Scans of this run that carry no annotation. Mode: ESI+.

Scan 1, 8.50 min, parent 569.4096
[135.119,3%]
[149.136,3%]
[158.967,5%]
[226.958,7%]
[399.304,4%]
[566.408,4%]
[566.496,3%]
[567.396,11%]
[567.461,25%]
[569.411,100%]

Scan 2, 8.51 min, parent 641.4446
[117.092,1%]
[175.136,1%]
[305.160,1%]
[389.257,1%]
[447.301,1%]
[505.342,1%]
[641.445,100%]

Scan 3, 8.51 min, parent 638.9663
[117.093,100%]
[175.136,54%]
[233.177,46%]
[389.256,78%]
[447.298,52%]
[505.340,61%]
[563.386,41%]
[621.428,56%]
[636.582,64%]
[637.435,60%]

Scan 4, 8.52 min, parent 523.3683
[184.890,2%]
[209.083,4%]
[211.096,6%]
[252.879,3%]
[265.107,2%]
[313.283,2%]
[507.405,1%]
[520.374,2%]
[521.354,33%]
[523.368,100%]

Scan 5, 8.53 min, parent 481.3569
[97.103,7%]
[111.119,6%]
[125.097,25%]
[137.134,5%]
[171.103,10%]
[189.115,19%]
[239.244,6%]
[479.349,11%]
[479.409,7%]
[481.356,100%]

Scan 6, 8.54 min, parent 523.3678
[184.893,5%]
[211.100,2%]
[520.375,2%]
[521.354,20%]
[523.368,100%]

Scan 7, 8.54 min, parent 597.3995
[261.135,7%]
[545.377,2%]
[574.398,7%]
[574.898,5%]
[575.400,2%]
[594.411,3%]
[594.526,2%]
[595.367,3%]
[595.425,4%]
[597.399,100%]

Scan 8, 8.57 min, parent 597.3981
[135.118,3%]
[261.133,12%]
[485.350,2%]
[574.394,7%]
[574.901,3%]
[594.401,5%]
[594.893,4%]
[595.340,4%]
[595.415,8%]
[597.400,100%]

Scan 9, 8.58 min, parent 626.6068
[117.092,7%]
[175.137,5%]
[319.313,6%]
[321.331,7%]
[447.298,6%]
[505.342,5%]
[541.017,13%]
[623.039,100%]
[624.042,40%]
[626.606,62%]

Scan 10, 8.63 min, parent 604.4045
[101.061,5%]
[311.296,1%]
[365.145,2%]
[428.241,2%]
[601.430,8%]
[601.730,1%]
[602.409,3%]
[602.441,2%]
[602.883,1%]
[604.407,100%]

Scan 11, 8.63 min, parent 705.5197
[184.075,26%]
[226.954,7%]
[365.145,4%]
[542.450,7%]
[670.464,7%]
[670.970,5%]
[702.521,9%]
[703.464,8%]
[703.503,9%]
[705.522,100%]

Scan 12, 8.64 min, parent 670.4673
[117.094,1%]
[158.967,1%]
[265.970,1%]
[331.208,1%]
[640.437,1%]
[667.463,4%]
[667.527,7%]
[668.461,3%]
[668.509,3%]
[670.466,100%]

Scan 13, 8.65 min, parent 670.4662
[117.092,1%]
[233.182,1%]
[447.295,1%]
[505.337,1%]
[640.449,1%]
[667.390,2%]
[667.520,5%]
[668.454,2%]
[668.522,3%]
[670.466,100%]

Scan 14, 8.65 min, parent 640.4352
[115.075,3%]
[305.161,3%]
[637.435,4%]
[637.510,4%]
[637.584,4%]
[638.419,3%]
[638.459,3%]
[638.503,3%]
[638.610,4%]
[640.435,100%]

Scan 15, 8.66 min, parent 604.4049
[101.061,3%]
[365.136,2%]
[428.239,3%]
[601.392,5%]
[601.454,6%]
[601.735,2%]
[602.419,3%]
[602.450,3%]
[602.494,2%]
[604.408,100%]

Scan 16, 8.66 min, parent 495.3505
[81.073,4%]
[158.967,6%]
[226.954,4%]
[459.327,3%]
[477.346,11%]
[478.341,3%]
[479.342,3%]
[493.332,8%]
[495.354,100%]

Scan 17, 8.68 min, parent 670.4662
[117.094,1%]
[175.138,1%]
[389.258,1%]
[447.300,1%]
[505.342,1%]
[667.451,1%]
[667.512,1%]
[668.515,1%]
[670.466,100%]

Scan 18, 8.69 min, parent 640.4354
[305.162,7%]
[335.345,5%]
[636.598,4%]
[637.438,11%]
[637.523,11%]
[637.575,10%]
[638.433,11%]
[638.513,4%]
[638.598,13%]
[640.437,100%]

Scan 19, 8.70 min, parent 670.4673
[117.093,1%]
[175.136,1%]
[233.178,1%]
[389.254,1%]
[447.301,1%]
[505.344,1%]
[621.428,1%]
[667.525,1%]
[670.467,100%]

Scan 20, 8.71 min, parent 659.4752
[117.093,100%]
[175.136,68%]
[233.179,29%]
[313.203,36%]
[389.258,61%]
[447.300,50%]
[505.344,67%]
[563.388,38%]
[621.426,42%]
[657.499,69%]

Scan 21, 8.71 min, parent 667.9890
[117.093,100%]
[157.107,43%]
[175.136,76%]
[186.127,43%]
[233.179,42%]
[389.259,55%]
[447.302,45%]
[505.345,50%]
[563.384,35%]
[665.444,65%]

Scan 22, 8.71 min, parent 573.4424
[123.120,1%]
[211.029,1%]
[239.024,1%]
[257.033,5%]
[337.110,2%]
[346.800,1%]
[570.420,2%]
[570.493,1%]
[571.423,6%]
[573.443,100%]

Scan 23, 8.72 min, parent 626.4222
[319.317,10%]
[320.318,3%]
[321.332,5%]
[541.016,9%]
[603.417,5%]
[622.036,5%]
[623.041,100%]
[624.042,29%]
[624.592,4%]
[626.423,97%]

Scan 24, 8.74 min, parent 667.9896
[117.093,77%]
[175.136,100%]
[233.179,46%]
[313.204,49%]
[389.257,88%]
[447.300,70%]
[505.344,74%]
[563.382,51%]
[621.430,53%]
[665.473,32%]

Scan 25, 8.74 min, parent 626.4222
[319.315,8%]
[321.333,8%]
[541.017,12%]
[559.024,3%]
[603.424,4%]
[603.926,5%]
[622.041,5%]
[623.041,100%]
[624.045,29%]
[626.422,88%]

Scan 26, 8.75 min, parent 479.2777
[276.272,5%]
[476.334,5%]
[477.334,6%]
[477.368,6%]
[477.456,3%]
[479.277,100%]

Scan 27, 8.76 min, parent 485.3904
[105.034,2%]
[184.890,2%]
[482.565,4%]
[483.347,6%]
[483.575,2%]
[485.388,100%]

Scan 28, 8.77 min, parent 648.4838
[87.045,18%]
[117.093,16%]
[175.137,19%]
[278.994,26%]
[337.111,100%]
[338.116,16%]
[645.395,17%]
[645.445,20%]
[645.499,67%]
[646.500,37%]

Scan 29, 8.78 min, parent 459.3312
[184.892,4%]
[457.314,10%]
[459.331,100%]

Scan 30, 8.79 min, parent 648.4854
[108.089,15%]
[117.093,14%]
[157.125,10%]
[175.136,8%]
[278.996,11%]
[337.111,100%]
[338.114,9%]
[645.496,60%]
[646.499,23%]
[646.938,8%]

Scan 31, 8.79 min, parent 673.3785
[669.961,5%]
[670.467,100%]
[670.969,79%]
[671.470,35%]

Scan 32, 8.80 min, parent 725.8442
[438.294,5%]
[525.357,3%]
[593.339,5%]
[594.341,4%]
[621.338,7%]
[722.384,3%]
[722.493,7%]
[723.422,5%]
[723.483,9%]
[725.844,100%]

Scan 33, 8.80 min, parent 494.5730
[158.967,3%]
[184.893,4%]
[226.955,3%]
[242.288,2%]
[270.320,3%]
[491.380,3%]
[492.377,3%]
[494.574,100%]

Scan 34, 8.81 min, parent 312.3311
[88.077,14%]
[105.035,5%]
[149.062,8%]
[184.892,2%]
[310.311,2%]
[312.331,100%]

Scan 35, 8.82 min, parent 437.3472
[95.087,1%]
[133.105,1%]
[135.118,1%]
[149.135,1%]
[173.134,2%]
[184.891,5%]
[215.150,1%]
[287.241,1%]
[419.336,4%]
[437.347,100%]

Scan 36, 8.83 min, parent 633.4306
[101.062,5%]
[158.966,3%]
[226.956,7%]
[233.081,2%]
[608.048,2%]
[608.391,3%]
[630.422,4%]
[630.461,3%]
[631.434,12%]
[633.430,100%]

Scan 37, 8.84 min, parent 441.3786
[109.104,4%]
[135.120,5%]
[149.100,4%]
[149.133,4%]
[233.194,4%]
[235.172,5%]
[287.239,9%]
[438.349,15%]
[439.356,8%]
[441.379,100%]

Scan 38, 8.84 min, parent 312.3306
[88.078,15%]
[105.035,9%]
[135.082,5%]
[149.061,17%]
[184.893,3%]
[312.331,100%]

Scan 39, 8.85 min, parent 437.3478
[95.086,4%]
[109.103,4%]
[135.117,5%]
[149.099,8%]
[184.893,8%]
[233.196,5%]
[287.241,11%]
[419.339,3%]
[423.368,4%]
[437.346,100%]

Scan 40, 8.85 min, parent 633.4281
[101.060,3%]
[158.968,4%]
[226.954,6%]
[608.382,2%]
[630.417,4%]
[630.927,2%]
[631.195,2%]
[631.429,10%]
[631.927,4%]
[633.428,100%]

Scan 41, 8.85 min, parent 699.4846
[117.092,2%]
[175.135,2%]
[184.078,1%]
[226.956,2%]
[349.188,1%]
[696.109,1%]
[696.440,3%]
[697.478,3%]
[697.978,2%]
[699.487,100%]

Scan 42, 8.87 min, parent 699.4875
[117.092,1%]
[175.135,1%]
[226.954,2%]
[311.301,1%]
[349.192,1%]
[679.472,1%]
[696.454,1%]
[697.467,2%]
[697.532,1%]
[699.486,100%]

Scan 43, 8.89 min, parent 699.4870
[117.091,1%]
[175.135,1%]
[186.127,1%]
[311.296,1%]
[389.255,1%]
[447.298,1%]
[505.341,1%]
[563.389,1%]
[697.485,1%]
[699.487,100%]

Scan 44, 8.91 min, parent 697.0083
[117.093,100%]
[175.135,62%]
[186.128,47%]
[313.204,36%]
[389.255,71%]
[447.299,69%]
[505.341,39%]
[563.380,46%]
[621.422,37%]
[679.474,40%]

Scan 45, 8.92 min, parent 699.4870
[117.093,1%]
[175.135,1%]
[389.258,1%]
[447.297,1%]
[505.339,1%]
[563.386,1%]
[699.487,100%]

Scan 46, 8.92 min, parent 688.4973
[117.093,100%]
[175.134,78%]
[233.178,42%]
[331.215,43%]
[389.257,92%]
[447.298,99%]
[505.343,77%]
[563.381,53%]
[621.424,52%]
[686.466,45%]

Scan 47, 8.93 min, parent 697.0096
[117.093,77%]
[175.135,82%]
[186.127,56%]
[233.178,45%]
[389.254,80%]
[447.298,100%]
[505.342,76%]
[621.430,55%]
[679.471,51%]
[695.482,51%]

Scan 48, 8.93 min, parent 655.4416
[337.112,2%]
[338.113,3%]
[632.444,3%]
[632.944,2%]
[652.078,2%]
[652.429,4%]
[652.745,2%]
[653.446,5%]
[653.939,2%]
[655.442,100%]

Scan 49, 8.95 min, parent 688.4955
[117.093,100%]
[175.135,55%]
[233.178,34%]
[313.202,39%]
[389.257,83%]
[447.299,80%]
[505.342,78%]
[563.385,65%]
[621.425,50%]
[679.469,41%]

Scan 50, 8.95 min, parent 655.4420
[305.160,2%]
[337.111,5%]
[338.114,4%]
[632.436,5%]
[632.932,3%]
[633.445,1%]
[652.433,4%]
[652.939,3%]
[653.439,5%]
[655.442,100%]

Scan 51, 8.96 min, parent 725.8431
[409.270,3%]
[438.293,6%]
[593.337,6%]
[621.333,7%]
[699.491,3%]
[699.992,3%]
[722.484,4%]
[723.404,7%]
[723.498,7%]
[725.843,100%]

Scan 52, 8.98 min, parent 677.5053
[108.088,27%]
[117.093,36%]
[175.136,30%]
[337.108,45%]
[365.140,100%]
[674.447,30%]
[674.504,33%]
[675.460,31%]
[675.517,36%]
[675.956,24%]

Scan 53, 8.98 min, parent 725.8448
[389.260,3%]
[438.296,3%]
[467.315,3%]
[593.339,5%]
[621.334,5%]
[622.331,3%]
[722.471,3%]
[723.398,4%]
[723.490,6%]
[725.844,100%]

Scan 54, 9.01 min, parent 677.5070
[87.046,25%]
[115.076,16%]
[157.120,15%]
[337.111,56%]
[365.141,100%]
[366.145,17%]
[674.448,28%]
[674.512,36%]
[675.454,39%]
[675.526,50%]

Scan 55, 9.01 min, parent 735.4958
[698.474,13%]
[698.981,13%]
[699.486,82%]
[699.987,64%]
[700.491,32%]
[702.469,7%]
[702.966,9%]
[733.504,12%]
[733.556,7%]
[735.498,100%]

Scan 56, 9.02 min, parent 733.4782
[357.284,37%]
[358.291,15%]
[698.478,29%]
[698.978,21%]
[699.486,100%]
[699.991,73%]
[700.490,52%]
[702.461,16%]
[730.013,15%]
[731.531,18%]

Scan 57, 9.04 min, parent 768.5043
[133.089,4%]
[226.956,13%]
[699.484,4%]
[699.989,3%]
[765.027,6%]
[765.523,13%]
[766.021,4%]
[766.523,6%]
[766.584,4%]
[768.503,100%]

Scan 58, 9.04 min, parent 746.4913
[184.074,4%]
[357.283,6%]
[725.505,14%]
[725.842,13%]
[726.178,11%]
[726.511,3%]
[743.518,7%]
[744.007,3%]
[744.539,5%]
[746.489,100%]

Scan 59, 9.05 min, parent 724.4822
[389.257,6%]
[438.296,6%]
[447.297,5%]
[505.342,5%]
[621.329,6%]
[621.425,5%]
[721.450,5%]
[721.500,10%]
[722.485,5%]
[724.477,100%]

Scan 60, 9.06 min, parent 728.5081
[724.979,17%]
[725.506,58%]
[725.841,70%]
[725.983,5%]
[726.176,45%]
[726.513,27%]
[726.844,8%]
[728.508,100%]

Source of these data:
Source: Homo sapiens
MS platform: impact
Method: C18 RP-UHPLC, positive mode, Bruker Maxis Impact
Material: Stool
Dataset: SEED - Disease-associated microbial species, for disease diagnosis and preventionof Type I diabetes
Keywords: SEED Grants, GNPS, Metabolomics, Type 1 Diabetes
